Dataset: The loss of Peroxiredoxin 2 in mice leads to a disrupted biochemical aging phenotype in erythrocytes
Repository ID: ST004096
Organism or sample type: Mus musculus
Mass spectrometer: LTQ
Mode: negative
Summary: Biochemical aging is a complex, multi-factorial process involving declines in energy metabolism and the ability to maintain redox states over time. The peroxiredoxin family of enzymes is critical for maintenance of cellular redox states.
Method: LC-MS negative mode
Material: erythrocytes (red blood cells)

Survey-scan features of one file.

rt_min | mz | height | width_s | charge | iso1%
2.15 | 833.7 | 3.2e3 | 5 | - | -
2.15 | 268.2 | 2.8e3 | 3 | - | -
2.15 | 225.0 | 2.5e3 | 3 | - | -
2.15 | 244.2 | 2.4e3 | 2 | - | -
2.15 | 478.3 | 2.3e3 | 4 | - | -
2.15 | 142.2 | 1.8e3 | 3 | - | -
2.15 | 476.4 | 1.5e3 | 2 | - | -
2.15 | 225.9 | 1.4e3 | 2 | - | -
2.15 | 452.7 | 1.3e3 | 2 | - | -
2.15 | 301.0 | 1.2e3 | 8 | - | -
2.15 | 308.2 | 1.1e3 | 6 | - | -
2.15 | 379.8 | 1.1e3 | 3 | - | -
2.16 | 206.2 | 5.0e3 | 3 | - | -
2.16 | 168.2 | 2.4e3 | 6 | - | -
2.16 | 438.3 | 2.1e3 | 3 | - | -
2.16 | 247.3 | 1.2e3 | 6 | - | -
2.16 | 463.1 | 1.1e3 | 2 | - | -
2.16 | 427.1 | 1.1e3 | 2 | - | -
2.17 | 646.7 | 1.7e3 | 4 | - | -
2.17 | 330.4 | 1.6e3 | 4 | - | -
2.17 | 252.1 | 1.6e3 | 3 | - | -
2.17 | 270.6 | 1.0e3 | 4 | - | -
2.18 | 203.1 | 6.3e3 | 2 | 1 | 15
2.19 | 329.9 | 1.2e3 | 3 | - | -
2.20 | 313.7 | 1.0e3 | 5 | - | -
2.21 | 252.5 | 1.5e3 | 4 | - | -
2.22 | 215.2 | 2.9e3 | 3 | - | -
2.22 | 380.9 | 1.9e3 | 3 | - | -
2.22 | 222.3 | 1.8e3 | 9 | - | -
2.22 | 403.0 | 1.0e3 | 2 | - | -
2.23 | 417.3 | 3.4e3 | 2 | - | -
2.23 | 196.1 | 1.2e3 | 24 | - | -
2.24 | 192.1 | 3.3e3 | 2 | - | -
2.24 | 327.0 | 1.1e3 | 3 | - | -
2.25 | 784.1 | 2.5e3 | 2 | 1 | 68
2.26 | 191.1 | 3.3e3 | 2 | - | -
2.26 | 282.4 | 1.4e3 | 8 | - | -
2.28 | 120.3 | 2.5e3 | 4 | - | -
2.28 | 250.3 | 1.7e3 | 7 | - | -
2.28 | 259.0 | 1.1e3 | 2 | - | -
